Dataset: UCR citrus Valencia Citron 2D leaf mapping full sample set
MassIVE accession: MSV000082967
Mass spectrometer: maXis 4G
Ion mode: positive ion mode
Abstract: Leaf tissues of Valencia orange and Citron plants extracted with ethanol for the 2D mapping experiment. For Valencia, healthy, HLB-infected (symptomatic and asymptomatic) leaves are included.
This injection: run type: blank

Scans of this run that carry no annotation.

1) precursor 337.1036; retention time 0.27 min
145.060 (7)
209.938 (9)
232.936 (7)
233.016 (10)
234.985 (5)
271.100 (6)
276.880 (8)
289.186 (4)
293.169 (5)
298.944 (6)
305.984 (9)
311.162 (7)
312.998 (11)
337.100 (100)

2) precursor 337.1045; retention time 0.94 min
115.953 (4)
157.114 (7)
160.084 (8)
160.882 (5)
210.037 (5)
247.022 (5)
264.922 (7)
273.990 (5)
275.189 (3)
296.883 (6)
308.916 (7)
311.271 (12)
319.236 (9)
324.104 (12)
337.107 (100)

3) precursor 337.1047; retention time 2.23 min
117.084 (10)
131.993 (9)
150.971 (9)
171.032 (14)
175.031 (10)
187.096 (10)
218.041 (16)
224.961 (11)
248.071 (11)
249.937 (16)
269.019 (8)
278.922 (10)
293.794 (6)
294.261 (6)
305.129 (10)
306.380 (14)
315.162 (10)
317.145 (6)
320.036 (8)
333.140 (6)
337.105 (100)

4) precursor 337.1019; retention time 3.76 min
132.985 (6)
173.001 (10)
176.939 (7)
215.927 (8)
217.000 (7)
219.071 (7)
222.898 (13)
225.921 (6)
226.932 (8)
243.021 (10)
251.022 (12)
252.999 (7)
255.002 (7)
256.166 (13)
279.874 (8)
288.886 (8)
290.048 (6)
294.957 (6)
307.991 (8)
314.213 (8)
329.140 (13)
337.104 (100)

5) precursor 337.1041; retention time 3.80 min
125.056 (8)
187.031 (10)
222.941 (5)
239.039 (10)
243.057 (8)
249.111 (8)
256.897 (7)
257.945 (7)
266.025 (8)
269.070 (10)
276.909 (8)
285.001 (7)
288.053 (7)
289.126 (9)
310.889 (9)
313.083 (11)
327.253 (10)
332.225 (5)
335.092 (8)
337.106 (100)

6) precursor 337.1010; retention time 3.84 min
115.073 (10)
159.006 (9)
177.055 (9)
178.893 (9)
205.012 (9)
223.011 (8)
223.938 (7)
230.950 (9)
238.027 (9)
257.072 (9)
268.961 (12)
274.938 (8)
275.169 (8)
277.095 (11)
280.941 (9)
291.132 (12)
301.065 (9)
312.053 (8)
329.199 (9)
335.058 (10)
335.181 (9)
337.104 (100)

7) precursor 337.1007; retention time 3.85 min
132.982 (74)
158.012 (62)
161.999 (65)
191.063 (100)
194.945 (74)
198.019 (76)
198.938 (53)
209.981 (62)
235.036 (59)
238.936 (74)
256.937 (65)
273.060 (59)
273.987 (94)
274.979 (82)
300.978 (62)
313.878 (74)
314.944 (56)
319.261 (65)
326.127 (71)
331.218 (68)
333.066 (65)
335.225 (68)

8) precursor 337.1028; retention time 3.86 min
171.052 (12)
175.053 (13)
185.048 (13)
229.935 (12)
249.921 (11)
257.067 (14)
261.962 (16)
270.886 (9)
279.067 (11)
279.945 (12)
283.875 (14)
290.992 (11)
300.959 (16)
303.053 (16)
305.079 (11)
311.228 (14)
317.919 (22)
318.907 (12)
325.060 (13)
329.190 (11)
329.356 (15)
337.102 (100)

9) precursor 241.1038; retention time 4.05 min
140.984 (8)
149.982 (8)
151.066 (13)
173.950 (9)
175.987 (13)
183.110 (8)
187.034 (9)
188.954 (8)
193.066 (8)
199.034 (7)
219.046 (5)
223.063 (11)
228.964 (10)
235.020 (9)
241.103 (100)

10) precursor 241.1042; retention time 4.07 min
80.954 (7)
85.962 (7)
101.093 (5)
155.979 (10)
166.002 (7)
241.104 (100)

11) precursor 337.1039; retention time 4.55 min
136.005 (7)
144.067 (14)
163.036 (8)
166.946 (8)
195.008 (10)
203.160 (8)
217.035 (8)
218.028 (9)
237.096 (7)
249.981 (6)
257.959 (8)
268.995 (8)
269.064 (9)
285.010 (9)
289.218 (6)
290.044 (7)
295.096 (11)
297.672 (10)
314.954 (7)
323.903 (8)
329.386 (10)
337.103 (100)

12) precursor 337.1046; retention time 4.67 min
175.033 (17)
193.006 (5)
198.008 (14)
199.066 (15)
200.951 (17)
205.988 (17)
216.014 (9)
220.044 (14)
220.886 (10)
239.073 (15)
266.891 (8)
289.131 (8)
301.949 (15)
303.955 (13)
310.961 (16)
324.397 (14)
330.196 (15)
332.274 (9)
337.103 (100)

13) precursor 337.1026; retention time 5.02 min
98.951 (9)
192.018 (16)
203.043 (8)
219.097 (8)
224.998 (12)
232.982 (14)
241.050 (11)
243.930 (9)
254.149 (13)
266.262 (10)
281.004 (6)
290.880 (7)
294.914 (9)
297.799 (6)
302.874 (15)
313.038 (16)
314.195 (8)
317.073 (9)
321.971 (10)
325.065 (15)
325.851 (10)
337.106 (100)

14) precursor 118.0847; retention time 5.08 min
101.080 (9)
118.085 (100)

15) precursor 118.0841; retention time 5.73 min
116.516 (18)
118.084 (100)

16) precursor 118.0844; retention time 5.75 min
82.979 (12)
118.084 (100)

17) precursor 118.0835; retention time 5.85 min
89.076 (4)
94.950 (10)
98.019 (13)
118.084 (100)

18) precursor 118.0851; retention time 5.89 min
118.085 (100)

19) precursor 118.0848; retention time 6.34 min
117.081 (10)
118.087 (100)

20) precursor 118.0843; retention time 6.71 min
94.943 (9)
99.105 (11)
118.085 (100)

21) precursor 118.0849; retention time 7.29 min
107.500 (12)
118.084 (100)

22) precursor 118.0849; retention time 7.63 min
76.929 (7)
99.027 (14)
106.533 (11)
118.085 (100)

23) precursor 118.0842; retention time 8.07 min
107.516 (14)
118.084 (100)

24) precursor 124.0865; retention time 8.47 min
123.040 (10)
123.959 (18)
124.085 (100)
124.122 (5)

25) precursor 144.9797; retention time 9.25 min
84.957 (21)
117.978 (8)
121.963 (100)
122.021 (8)
123.955 (12)
131.956 (20)
132.091 (14)
144.982 (27)

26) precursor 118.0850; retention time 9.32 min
110.959 (9)
118.085 (100)

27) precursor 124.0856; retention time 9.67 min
95.048 (5)
115.963 (6)
124.084 (100)

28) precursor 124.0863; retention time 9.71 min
123.079 (16)
123.961 (8)
124.033 (17)
124.083 (100)

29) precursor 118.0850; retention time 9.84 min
93.506 (9)
106.517 (12)
118.085 (100)

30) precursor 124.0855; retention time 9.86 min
106.064 (6)
124.085 (100)

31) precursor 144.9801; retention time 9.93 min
103.956 (4)
121.964 (100)
122.964 (6)
123.967 (6)
131.959 (14)
144.984 (17)

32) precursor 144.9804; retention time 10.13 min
84.959 (15)
121.965 (100)
123.964 (5)
131.961 (32)
133.967 (8)
144.979 (50)

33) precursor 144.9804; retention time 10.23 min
84.957 (8)
121.965 (100)
123.960 (15)
131.959 (28)
132.958 (7)
144.979 (62)

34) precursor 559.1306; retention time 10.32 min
226.070 (3)
227.048 (2)
239.963 (5)
286.996 (3)
339.206 (4)
363.105 (3)
367.970 (4)
397.915 (3)
413.198 (5)
451.872 (2)
472.795 (3)
510.909 (3)
559.131 (100)

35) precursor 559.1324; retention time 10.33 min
225.068 (3)
226.039 (3)
227.065 (2)
237.154 (3)
283.049 (3)
285.018 (5)
300.060 (3)
353.292 (2)
356.073 (2)
373.091 (8)
382.869 (3)
385.035 (2)
388.827 (3)
404.765 (2)
406.344 (2)
426.906 (3)
428.683 (3)
471.236 (3)
499.107 (3)
499.233 (4)
500.177 (2)
559.130 (100)

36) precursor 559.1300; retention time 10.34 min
80.942 (3)
185.133 (2)
195.100 (1)
216.001 (4)
225.027 (1)
225.057 (2)
227.048 (3)
250.951 (2)
270.972 (2)
299.059 (2)
346.827 (2)
355.069 (4)
358.051 (2)
373.104 (4)
375.099 (4)
392.810 (1)
406.150 (2)
516.969 (2)
527.713 (3)
554.812 (3)
559.129 (100)

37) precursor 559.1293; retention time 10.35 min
223.089 (3)
225.054 (5)
244.843 (3)
343.234 (3)
372.078 (4)
373.089 (6)
374.106 (3)
376.117 (3)
380.875 (3)
394.696 (2)
431.082 (3)
437.766 (2)
475.805 (3)
543.802 (4)
550.613 (2)
559.125 (100)

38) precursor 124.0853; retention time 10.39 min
91.001 (11)
107.059 (5)
110.033 (5)
115.960 (6)
124.084 (100)

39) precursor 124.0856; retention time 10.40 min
83.058 (4)
116.974 (7)
121.954 (5)
124.086 (100)

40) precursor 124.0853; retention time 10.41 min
82.928 (9)
84.960 (9)
107.061 (5)
124.084 (100)

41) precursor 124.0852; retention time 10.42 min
107.060 (4)
124.085 (100)

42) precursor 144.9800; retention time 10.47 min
121.874 (4)
121.964 (100)
123.964 (5)
131.956 (20)
144.980 (24)

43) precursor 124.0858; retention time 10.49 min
83.059 (6)
107.046 (4)
124.085 (100)

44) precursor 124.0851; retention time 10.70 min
107.057 (6)
124.086 (100)

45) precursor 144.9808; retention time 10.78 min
121.964 (100)
123.956 (7)
131.960 (52)
133.960 (9)
144.983 (54)

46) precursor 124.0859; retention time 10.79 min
83.057 (7)
124.086 (100)

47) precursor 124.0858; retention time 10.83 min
115.961 (8)
124.085 (100)

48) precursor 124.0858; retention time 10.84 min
123.052 (6)
123.087 (6)
123.965 (27)
124.035 (11)
124.060 (6)
124.086 (100)

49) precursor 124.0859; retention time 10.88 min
82.062 (5)
107.060 (6)
124.085 (100)

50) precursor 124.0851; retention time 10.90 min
123.963 (18)
124.085 (100)

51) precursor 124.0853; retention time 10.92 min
123.960 (11)
124.035 (12)
124.085 (100)
124.231 (6)

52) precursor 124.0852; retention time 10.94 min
123.092 (3)
123.959 (13)
124.036 (8)
124.085 (100)

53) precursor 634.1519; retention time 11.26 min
152.962 (10)
285.238 (14)
286.024 (4)
371.130 (6)
374.103 (7)
446.105 (4)
481.885 (8)
538.906 (6)
616.816 (6)
620.531 (5)
630.399 (5)
630.480 (6)
634.153 (100)

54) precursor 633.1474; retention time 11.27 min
150.901 (1)
194.019 (2)
223.064 (2)
224.063 (3)
227.038 (2)
250.981 (2)
285.017 (3)
286.992 (2)
299.070 (2)
301.057 (2)
355.113 (2)
358.061 (2)
371.104 (4)
372.094 (5)
444.880 (1)
495.168 (1)
504.853 (2)
577.047 (1)
598.414 (2)
618.315 (1)
619.155 (3)
633.151 (100)

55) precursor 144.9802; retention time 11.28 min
117.959 (5)
121.965 (100)
131.961 (15)
144.981 (23)

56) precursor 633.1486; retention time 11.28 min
92.053 (3)
184.884 (3)
191.001 (2)
213.978 (2)
227.031 (2)
266.996 (3)
268.973 (2)
270.996 (2)
285.009 (2)
286.959 (2)
288.013 (3)
343.980 (2)
357.071 (2)
371.099 (2)
372.094 (2)
373.110 (2)
374.109 (5)
435.079 (2)
448.119 (2)
495.086 (2)
627.584 (2)
633.148 (100)

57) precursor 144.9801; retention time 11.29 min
121.964 (100)
131.961 (13)
144.979 (42)

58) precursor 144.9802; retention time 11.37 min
99.040 (4)
116.968 (5)
121.964 (100)
123.963 (11)
131.960 (32)
133.956 (5)
144.981 (40)

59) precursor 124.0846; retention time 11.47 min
83.060 (3)
124.086 (100)

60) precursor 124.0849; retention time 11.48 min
83.058 (2)
124.084 (100)

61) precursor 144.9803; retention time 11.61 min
121.965 (100)
123.964 (8)
131.959 (21)
144.979 (22)

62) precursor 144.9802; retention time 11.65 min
121.965 (100)
123.963 (20)
131.960 (18)
144.979 (37)

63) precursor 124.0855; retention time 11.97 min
123.091 (14)
123.962 (12)
124.037 (10)
124.086 (100)
